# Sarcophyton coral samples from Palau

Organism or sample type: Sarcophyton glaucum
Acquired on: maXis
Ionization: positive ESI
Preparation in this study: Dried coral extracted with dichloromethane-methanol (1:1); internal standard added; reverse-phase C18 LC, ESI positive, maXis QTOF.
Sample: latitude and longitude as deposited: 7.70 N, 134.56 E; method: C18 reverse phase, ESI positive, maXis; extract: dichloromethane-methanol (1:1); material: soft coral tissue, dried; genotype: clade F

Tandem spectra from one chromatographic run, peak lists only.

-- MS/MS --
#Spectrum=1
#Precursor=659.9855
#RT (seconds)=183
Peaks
343.216;100 | 341.199;74 | 357.194;63 | 344.220;26 | 355.179;25 | 339.181;22
325.204;19 | 359.208;14 | 358.197;14 | 327.221;14 | 342.200;13 | 340.185;11
345.228;9 | 361.227;9 | 343.178;8 | 622.027;7 | 338.169;6 | 337.168;6

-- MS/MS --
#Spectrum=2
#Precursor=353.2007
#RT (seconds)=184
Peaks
353.198;100 | 133.079;45 | 119.060;43 | 105.042;30 | 351.201;29 | 107.059;28
159.057;24 | 276.881;21 | 135.059;20 | 125.074;19 | 121.075;19 | 93.044;18
143.063;18 | 274.920;18 | 111.059;18 | 171.096;18 | 229.907;17 | 81.041;17

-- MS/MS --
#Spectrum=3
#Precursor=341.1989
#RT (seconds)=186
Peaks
341.200;100 | 339.182;15 | 147.095;10 | 107.058;9 | 161.110;8 | 159.097;7
325.206;7 | 201.111;7 | 178.872;6 | 119.059;6 | 95.058;6 | 175.130;6
179.121;6 | 209.075;6 | 143.062;6 | 105.044;6 | 132.906;6 | 146.908;6

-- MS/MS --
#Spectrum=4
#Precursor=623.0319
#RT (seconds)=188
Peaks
623.031;100 | 540.003;85 | 477.985;32 | 558.015;27 | 475.989;20 | 393.964;20
455.983;16 | 413.971;12 | 415.966;12 | 331.945;10 | 541.006;9 | 351.951;8
289.931;6 | 457.979;5 | 478.983;4 | 269.924;4 | 373.957;4 | 290.916;4

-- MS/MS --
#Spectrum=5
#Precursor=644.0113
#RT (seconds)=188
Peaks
325.204;100 | 341.202;83 | 327.219;78 | 644.017;56 | 343.216;41 | 326.205;31
328.222;20 | 339.185;20 | 342.199;20 | 602.033;17 | 329.226;11 | 327.183;11
622.030;8 | 345.234;8 | 373.153;7 | 329.197;7 | 355.145;7 | 462.802;6

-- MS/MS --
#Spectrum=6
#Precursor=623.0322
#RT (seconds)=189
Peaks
623.032;100 | 540.004;76 | 477.985;33 | 558.015;27 | 475.989;18 | 455.983;18
393.963;17 | 415.967;12 | 413.973;11 | 331.945;11 | 541.006;9 | 351.951;7
289.931;6 | 457.978;5 | 269.924;4 | 353.947;4 | 373.955;4 | 329.949;4

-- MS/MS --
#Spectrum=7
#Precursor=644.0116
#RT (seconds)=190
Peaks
325.204;100 | 341.198;53 | 327.220;48 | 644.012;35 | 339.188;25 | 326.207;24
602.031;14 | 340.190;13 | 343.211;11 | 344.216;11 | 342.206;8 | 337.177;6
176.130;6 | 357.194;6 | 328.216;5 | 603.018;4 | 161.112;4 | 185.114;4

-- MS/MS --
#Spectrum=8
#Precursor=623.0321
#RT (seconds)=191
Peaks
623.032;100 | 540.004;91 | 477.986;38 | 558.016;31 | 393.964;21 | 475.990;21
455.984;18 | 415.967;12 | 413.971;12 | 331.945;11 | 541.008;9 | 351.953;8
289.932;6 | 457.980;5 | 290.915;5 | 478.980;5 | 291.928;4 | 269.924;4

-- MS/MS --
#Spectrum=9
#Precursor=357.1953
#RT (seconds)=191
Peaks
357.195;100 | 355.179;12 | 355.211;5 | 159.097;3 | 105.045;3 | 133.078;3
157.082;3 | 253.183;3 | 143.061;3 | 91.024;2 | 233.100;2 | 195.104;2
118.996;2 | 355.270;2 | 183.095;2 | 149.071;2 | 257.131;2 | 151.056;2

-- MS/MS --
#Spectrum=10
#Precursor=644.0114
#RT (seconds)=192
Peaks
325.205;100 | 327.218;66 | 644.009;40 | 339.183;32 | 326.206;29 | 341.198;29
343.217;28 | 602.024;17 | 328.227;14 | 327.183;10 | 342.199;10 | 264.258;9
340.186;9 | 345.225;7 | 357.193;6 | 359.176;5 | 262.239;5 | 329.234;5

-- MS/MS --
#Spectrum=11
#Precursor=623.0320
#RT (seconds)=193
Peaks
623.032;100 | 540.005;85 | 477.986;37 | 558.015;31 | 475.990;20 | 393.964;19
455.982;18 | 415.967;14 | 413.971;14 | 541.007;10 | 331.945;9 | 351.952;6
289.932;6 | 457.979;6 | 290.916;5 | 353.948;4 | 287.936;4

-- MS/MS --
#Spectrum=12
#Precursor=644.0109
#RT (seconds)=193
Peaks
325.203;100 | 327.218;85 | 644.012;56 | 341.200;54 | 339.183;51 | 343.215;42
328.220;24 | 326.207;18 | 602.027;14 | 357.202;11 | 342.210;8 | 324.808;7
345.232;7 | 304.902;6 | 188.896;6 | 326.134;6 | 505.054;6 | 453.132;5

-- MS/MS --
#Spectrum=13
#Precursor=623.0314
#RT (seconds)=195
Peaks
623.031;100 | 540.004;78 | 477.985;29 | 558.015;27 | 393.964;16 | 475.990;15
455.983;14 | 415.966;10 | 413.971;9 | 541.007;8 | 331.945;8 | 351.951;6
289.932;5 | 457.980;5

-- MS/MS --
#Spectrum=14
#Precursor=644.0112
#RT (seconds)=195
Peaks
325.203;100 | 339.181;79 | 327.220;77 | 341.199;71 | 644.008;54 | 343.213;33
326.208;33 | 602.022;18 | 340.180;15 | 328.230;11 | 329.232;10 | 342.207;9
502.502;8 | 344.213;8 | 338.178;8 | 622.026;8 | 329.165;7 | 280.251;7

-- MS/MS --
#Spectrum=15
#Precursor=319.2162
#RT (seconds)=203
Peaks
107.059;100 | 145.079;95 | 159.097;94 | 133.078;81 | 119.061;76 | 93.042;71
131.062;70 | 121.076;59 | 143.063;56 | 105.043;53 | 157.079;50 | 135.094;46
185.113;44 | 173.114;44 | 147.094;42 | 171.097;42 | 175.092;41 | 161.076;33

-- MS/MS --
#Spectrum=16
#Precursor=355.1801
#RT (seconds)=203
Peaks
355.179;100 | 353.200;32 | 133.077;12 | 105.042;11 | 339.185;11 | 147.058;9
173.074;7 | 233.100;7 | 123.090;7 | 97.037;7 | 119.057;7 | 175.062;7
219.083;7 | 353.167;6 | 225.066;6 | 281.182;5 | 137.008;5

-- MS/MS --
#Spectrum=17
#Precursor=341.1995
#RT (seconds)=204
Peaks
341.199;100 | 339.186;3 | 105.042;2 | 107.060;2 | 173.115;2 | 125.074;2
95.057;2 | 119.061;2 | 143.062;2 | 159.058;1 | 223.130;1 | 213.150;1
211.129;1 | 121.077;1 | 204.086;1 | 109.038;1 | 324.193;1 | 151.091;1

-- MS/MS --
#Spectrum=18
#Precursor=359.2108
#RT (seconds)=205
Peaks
357.194;100 | 359.212;41 | 173.113;10 | 171.098;10 | 241.142;8 | 157.081;7
147.097;7 | 159.095;7 | 143.063;7 | 105.044;6 | 327.184;6 | 145.078;6
131.063;5 | 133.079;5 | 341.192;5 | 155.061;5 | 109.079;5 | 283.193;5

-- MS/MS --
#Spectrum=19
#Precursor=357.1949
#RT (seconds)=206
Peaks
357.195;100 | 355.178;14 | 133.078;8 | 339.187;6 | 109.075;4 | 355.216;4
197.112;4 | 171.096;4 | 159.096;4 | 157.080;4 | 131.059;3 | 95.059;3
281.178;3 | 117.046;3 | 84.930;3 | 161.077;3 | 341.198;3 | 195.101;3

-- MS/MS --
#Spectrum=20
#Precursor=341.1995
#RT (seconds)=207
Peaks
341.199;100 | 339.184;7 | 121.077;7 | 147.096;7 | 107.060;6 | 161.075;6
157.080;5 | 93.041;4 | 137.074;4 | 135.089;4 | 105.043;4 | 109.037;4
95.058;4 | 173.114;3 | 169.084;3 | 109.076;3 | 143.063;3 | 187.128;3

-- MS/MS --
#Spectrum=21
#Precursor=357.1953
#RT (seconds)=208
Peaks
357.194;100 | 355.179;15 | 145.079;10 | 339.182;8 | 183.098;6 | 131.059;6
253.178;5 | 119.062;4 | 297.135;4 | 340.185;4 | 223.132;4 | 141.048;4
147.056;4 | 121.077;3 | 184.103;3 | 229.141;3 | 341.206;3 | 109.082;3

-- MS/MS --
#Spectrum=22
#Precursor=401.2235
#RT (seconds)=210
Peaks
401.223;100 | 341.200;30 | 399.210;19 | 339.184;11 | 343.217;9 | 115.935;7
342.203;5 | 149.074;5 | 241.061;3 | 209.064;3 | 105.044;3 | 313.188;3
375.178;3 | 221.070;3 | 147.093;3 | 194.914;3 | 109.075;3 | 227.085;2

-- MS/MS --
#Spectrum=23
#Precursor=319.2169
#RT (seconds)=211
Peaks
119.061;100 | 107.060;96 | 105.043;85 | 93.042;73 | 145.078;71 | 95.058;70
133.077;70 | 157.080;69 | 159.097;67 | 171.097;55 | 147.096;53 | 135.058;52
161.075;52 | 121.078;51 | 91.027;50 | 143.063;49 | 135.093;47 | 131.063;47

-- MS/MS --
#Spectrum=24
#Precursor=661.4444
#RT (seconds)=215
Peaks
341.200;100 | 343.215;87 | 342.204;26 | 357.195;19 | 339.183;17 | 344.218;15
325.202;7 | 345.231;7 | 340.189;7 | 358.198;5 | 327.222;4 | 359.209;3
361.232;3 | 359.177;2 | 355.177;2 | 326.209;1 | 345.167;1 | 354.202;1

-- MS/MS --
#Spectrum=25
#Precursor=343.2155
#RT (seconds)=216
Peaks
341.200;100 | 343.214;94 | 159.096;12 | 105.042;10 | 157.082;9 | 156.018;9
131.063;9 | 287.118;8 | 197.117;8 | 211.129;8 | 161.110;7 | 134.079;7
200.987;7 | 133.075;6 | 147.010;6 | 130.977;6 | 135.090;6 | 285.208;5

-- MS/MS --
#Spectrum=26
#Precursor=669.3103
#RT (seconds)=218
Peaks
341.200;100 | 669.312;53 | 622.029;26 | 353.201;25 | 353.163;22 | 355.178;22
342.205;15 | 357.199;13 | 507.254;9 | 343.209;7 | 354.199;7 | 339.185;5
342.167;4 | 354.170;4 | 604.258;4 | 558.244;3 | 477.983;3 | 349.153;3

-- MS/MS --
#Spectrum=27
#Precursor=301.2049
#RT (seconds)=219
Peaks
133.078;100 | 105.043;99 | 119.061;93 | 107.059;84 | 145.079;71 | 93.042;63
159.096;62 | 143.063;50 | 131.062;48 | 157.080;47 | 135.094;46 | 161.112;45
147.096;41 | 171.097;41 | 173.113;39 | 95.058;38 | 121.076;35 | 91.026;34

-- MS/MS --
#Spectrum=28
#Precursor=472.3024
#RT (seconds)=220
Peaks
408.303;100 | 472.302;93 | 409.304;31 | 249.204;11 | 337.263;7 | 152.047;6
392.306;6 | 343.216;6 | 251.183;5 | 338.266;4 | 359.181;4 | 341.196;4
393.307;3 | 457.277;3 | 395.293;3 | 209.141;3 | 342.194;3 | 181.099;2

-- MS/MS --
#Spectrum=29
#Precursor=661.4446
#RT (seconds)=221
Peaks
341.200;100 | 343.215;33 | 342.203;24 | 344.219;7 | 339.184;5 | 340.188;1
345.220;1

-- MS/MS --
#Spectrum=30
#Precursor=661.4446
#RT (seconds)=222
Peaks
341.200;100 | 343.215;31 | 342.203;25 | 339.185;10 | 344.219;6 | 361.225;6
357.193;5 | 345.229;4 | 325.202;3 | 345.193;2 | 327.220;2 | 359.211;2
362.228;2 | 340.189;1 | 355.180;1 | 358.197;1

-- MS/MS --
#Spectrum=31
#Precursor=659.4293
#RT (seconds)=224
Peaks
341.199;100 | 342.203;23 | 343.214;14 | 339.185;7 | 340.186;2 | 345.229;2
344.216;2 | 355.185;2 | 325.204;2 | 357.194;1

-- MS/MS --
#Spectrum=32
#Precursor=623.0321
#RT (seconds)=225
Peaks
623.032;100 | 540.005;84 | 477.985;31 | 558.015;29 | 475.990;21 | 393.964;18
455.982;16 | 413.970;12 | 415.966;11 | 541.007;9 | 331.944;9 | 351.950;8
457.979;6 | 289.932;6 | 269.925;4 | 395.960;4 | 290.917;4 | 353.948;4

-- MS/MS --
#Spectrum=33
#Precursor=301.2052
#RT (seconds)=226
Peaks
159.096;100 | 133.077;92 | 157.080;84 | 93.042;82 | 119.059;77 | 105.043;75
145.079;73 | 107.059;66 | 147.095;65 | 121.075;59 | 131.061;49 | 171.096;45
199.131;42 | 91.026;39 | 135.094;36 | 185.114;34 | 95.059;33 | 183.098;33

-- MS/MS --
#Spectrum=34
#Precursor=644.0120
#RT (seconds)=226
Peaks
341.199;100 | 325.204;25 | 342.202;22 | 327.220;16 | 343.212;6 | 326.205;6
520.503;5 | 327.185;4 | 500.490;4 | 502.494;4 | 264.251;4 | 262.240;3
339.187;3 | 357.195;3 | 328.224;3 | 323.139;2 | 503.500;2 | 133.077;2

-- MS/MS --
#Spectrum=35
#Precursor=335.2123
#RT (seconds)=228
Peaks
107.059;100 | 119.061;91 | 105.044;81 | 171.097;80 | 145.079;76 | 157.080;73
133.078;73 | 131.061;65 | 159.097;64 | 135.093;56 | 93.042;55 | 121.077;54
175.092;52 | 147.096;52 | 161.112;51 | 149.074;48 | 173.112;46 | 161.076;45

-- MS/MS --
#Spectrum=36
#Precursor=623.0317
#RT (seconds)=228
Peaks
623.032;100 | 540.005;76 | 477.986;29 | 558.015;27 | 393.964;18 | 475.989;18
455.983;16 | 415.967;12 | 413.970;10 | 541.006;10 | 331.944;8 | 351.951;6
289.932;5 | 457.978;4 | 478.983;4 | 395.960;4 | 290.917;4

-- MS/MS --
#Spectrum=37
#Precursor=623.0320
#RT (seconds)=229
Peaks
623.032;100 | 540.004;77 | 477.986;28 | 558.017;27 | 475.990;18 | 393.963;16
455.983;15 | 415.966;10 | 413.971;9 | 541.007;8 | 331.944;7 | 351.951;6
457.980;4 | 289.931;4

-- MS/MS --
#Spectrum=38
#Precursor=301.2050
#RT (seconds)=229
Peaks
119.061;100 | 133.078;97 | 145.078;94 | 105.043;88 | 121.077;81 | 159.096;77
93.042;68 | 157.081;65 | 107.058;62 | 147.095;54 | 161.111;52 | 171.096;45
131.062;41 | 227.165;40 | 161.075;38 | 185.115;38 | 173.115;38 | 143.064;38

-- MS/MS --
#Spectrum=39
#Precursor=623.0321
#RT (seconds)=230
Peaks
623.032;100 | 540.004;83 | 477.986;33 | 558.015;27 | 393.964;19 | 475.990;19
455.982;15 | 415.966;11 | 413.971;11 | 541.007;9 | 331.945;8 | 351.951;6
289.931;6 | 457.979;5 | 353.947;4 | 287.936;3

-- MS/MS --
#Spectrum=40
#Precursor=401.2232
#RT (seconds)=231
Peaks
401.222;100 | 341.199;13 | 399.207;3 | 343.216;3 | 342.201;2 | 339.181;1
119.066;1 | 107.058;1 | 147.094;1 | 145.077;1 | 137.073;1 | 115.933;1
340.187;1 | 359.205;1 | 95.058;1 | 161.113;1 | 133.947;1 | 227.126;1

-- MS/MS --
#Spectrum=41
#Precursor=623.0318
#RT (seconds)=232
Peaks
623.032;100 | 540.004;79 | 477.986;27 | 558.015;24 | 475.990;16 | 393.965;15
455.984;12 | 413.971;11 | 331.944;9 | 541.007;9 | 415.966;8 | 351.952;6
289.932;4

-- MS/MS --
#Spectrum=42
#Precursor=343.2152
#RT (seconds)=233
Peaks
343.216;100 | 341.198;93 | 143.066;4 | 105.042;4 | 121.077;4 | 147.096;3
133.076;3 | 187.129;3 | 91.026;2 | 146.081;2 | 93.042;2 | 149.072;2
183.097;2 | 159.095;2 | 197.115;2 | 227.170;2 | 169.080;2 | 164.999;2

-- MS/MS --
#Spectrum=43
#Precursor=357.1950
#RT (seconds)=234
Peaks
357.195;100 | 355.178;62 | 173.073;19 | 201.071;14 | 169.082;13 | 133.040;11
285.136;10 | 325.167;10 | 159.095;10 | 327.185;9 | 159.058;9 | 197.115;8
211.126;8 | 145.079;8 | 119.061;7 | 311.154;7 | 157.078;7 | 175.053;7

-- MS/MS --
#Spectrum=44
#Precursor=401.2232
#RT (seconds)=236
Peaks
401.223;100 | 341.199;47 | 343.217;26 | 399.207;16 | 342.202;7 | 339.184;5
115.934;4 | 359.207;4 | 273.106;4 | 291.117;4 | 357.164;4 | 135.094;4
143.065;3 | 187.093;3 | 279.117;3 | 340.182;3 | 157.083;3 | 159.095;3

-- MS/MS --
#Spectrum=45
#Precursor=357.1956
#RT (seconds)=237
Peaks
357.195;100 | 355.179;28 | 325.167;23 | 173.074;14 | 105.043;13 | 340.191;13
297.172;12 | 133.039;10 | 311.152;10 | 283.154;10 | 313.163;10 | 119.062;9
243.118;9 | 257.135;9 | 162.045;9 | 155.065;8 | 189.074;8 | 133.078;8

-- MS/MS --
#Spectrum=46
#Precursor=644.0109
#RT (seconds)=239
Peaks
341.199;100 | 325.204;34 | 644.010;21 | 327.220;18 | 343.216;18 | 342.205;16
339.183;11 | 500.482;8 | 340.190;8 | 518.493;7 | 502.494;7 | 326.203;6
520.500;5 | 264.258;4 | 262.238;4 | 305.030;4 | 525.182;3 | 602.017;3

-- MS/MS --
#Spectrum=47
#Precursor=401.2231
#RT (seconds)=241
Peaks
401.222;100 | 341.198;55 | 313.166;40 | 359.210;28 | 343.215;25 | 399.208;24
339.181;19 | 327.184;10 | 360.218;10 | 314.169;9 | 342.201;8 | 344.216;7
328.188;6 | 345.164;6 | 119.060;6 | 340.187;6 | 115.935;5 | 243.078;5

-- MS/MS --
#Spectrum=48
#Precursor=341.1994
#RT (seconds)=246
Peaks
341.200;100 | 339.182;22 | 145.080;7 | 147.093;7 | 159.096;7 | 119.059;5
105.041;5 | 133.079;5 | 107.060;5 | 137.077;4 | 311.148;4 | 157.079;4
193.081;4 | 148.990;4 | 283.157;4 | 151.052;4 | 187.007;4 | 95.020;4

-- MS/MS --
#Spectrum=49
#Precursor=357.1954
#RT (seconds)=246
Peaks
325.167;100 | 313.167;45 | 357.194;37 | 311.150;31 | 187.090;30 | 243.121;24
326.172;18 | 257.138;16 | 161.036;15 | 149.035;13 | 339.186;10 | 327.181;9
247.116;8 | 297.170;7 | 205.103;7 | 355.181;7 | 161.072;6 | 215.126;6

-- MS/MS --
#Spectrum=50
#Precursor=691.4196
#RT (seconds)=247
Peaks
357.196;100 | 359.211;61 | 313.167;38 | 358.198;21 | 355.181;19 | 341.199;16
373.194;15 | 339.182;10 | 360.213;9 | 325.165;9 | 161.074;9 | 340.192;8
187.091;8 | 375.205;8 | 521.286;8 | 356.185;7 | 161.037;6 | 243.121;6

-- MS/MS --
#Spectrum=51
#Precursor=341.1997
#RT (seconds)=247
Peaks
341.201;100 | 339.183;19 | 119.062;4 | 177.108;3 | 131.066;3 | 169.080;3
171.099;3 | 81.041;3 | 91.026;2 | 195.097;2 | 199.131;2 | 147.092;2
248.069;2 | 109.040;2 | 115.029;2 | 311.160;2 | 199.096;2 | 321.170;2

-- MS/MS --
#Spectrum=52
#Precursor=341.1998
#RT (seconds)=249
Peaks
341.200;100 | 339.186;23 | 154.921;8 | 95.058;7 | 161.112;5 | 151.092;5
109.072;4 | 159.093;4 | 91.027;4 | 173.112;4 | 142.137;4 | 93.043;4
80.029;4 | 173.075;4 | 107.056;4 | 136.908;4 | 125.072;4 | 195.096;4

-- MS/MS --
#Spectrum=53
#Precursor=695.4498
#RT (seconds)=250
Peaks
359.210;100 | 313.167;73 | 357.195;64 | 358.198;24 | 360.214;24 | 314.171;16
341.199;13 | 327.183;7 | 187.091;6 | 205.103;5 | 340.191;5 | 342.203;5
361.222;5 | 257.137;4 | 339.182;4 | 161.072;4 | 258.144;4 | 343.213;3

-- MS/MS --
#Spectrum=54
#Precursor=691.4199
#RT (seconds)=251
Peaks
357.195;100 | 359.210;48 | 313.166;32 | 358.198;21 | 355.179;19 | 341.200;11
187.091;9 | 339.184;9 | 340.191;8 | 325.167;6 | 161.073;6 | 257.138;6
360.213;5 | 314.171;5 | 161.037;5 | 356.185;5 | 311.149;4 | 343.213;4

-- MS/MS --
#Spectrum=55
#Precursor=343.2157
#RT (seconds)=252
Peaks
343.214;100 | 341.200;65 | 145.079;9 | 157.079;8 | 159.096;8 | 119.062;7
147.095;6 | 171.097;5 | 105.045;5 | 222.123;4 | 137.035;4 | 109.074;4
341.155;4 | 155.062;3 | 169.083;3 | 156.071;3 | 183.100;3 | 117.050;3

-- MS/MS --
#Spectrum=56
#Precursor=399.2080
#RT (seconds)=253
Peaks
339.183;100 | 399.207;89 | 341.199;72 | 340.188;15 | 119.059;14 | 137.073;14
93.042;13 | 133.078;13 | 131.062;13 | 145.079;12 | 342.203;11 | 105.043;11
147.094;10 | 157.080;10 | 159.096;9 | 115.935;8 | 151.053;8 | 173.112;8

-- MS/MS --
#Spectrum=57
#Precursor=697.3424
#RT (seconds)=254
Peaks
697.343;100 | 535.285;12 | 357.148;5 | 536.289;4 | 365.098;2 | 276.118;2
357.651;2 | 695.325;2 | 421.128;1 | 347.087;1 | 339.183;1 | 341.202;1
383.217;1 | 399.209;1 | 359.210;1 | 358.146;1 | 156.014;1 | 537.293;1

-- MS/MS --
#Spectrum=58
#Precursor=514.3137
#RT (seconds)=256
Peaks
514.314;100 | 450.313;62 | 390.291;41 | 451.317;25 | 454.293;16 | 391.297;11
379.273;11 | 478.155;10 | 159.096;9 | 161.113;8 | 276.113;7 | 434.324;6
147.094;6 | 152.048;6 | 359.176;6 | 156.014;6 | 357.152;6 | 259.192;5

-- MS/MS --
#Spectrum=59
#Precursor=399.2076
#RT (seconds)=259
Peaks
399.206;100 | 341.200;58 | 339.184;34 | 342.201;14 | 133.078;10 | 340.188;7
231.055;7 | 171.095;7 | 107.059;6 | 397.189;6 | 145.077;6 | 249.066;6
109.038;5 | 147.059;5 | 105.043;5 | 357.162;5 | 131.063;5 | 375.173;5

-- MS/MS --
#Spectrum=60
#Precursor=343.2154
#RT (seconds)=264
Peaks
343.215;100 | 341.199;28 | 110.034;7 | 145.080;4 | 159.095;4 | 133.079;4
119.059;3 | 109.075;3 | 147.094;3 | 173.115;3 | 107.059;3 | 121.076;2
91.024;2 | 117.048;2 | 81.041;2 | 105.043;2 | 143.063;2 | 176.087;2
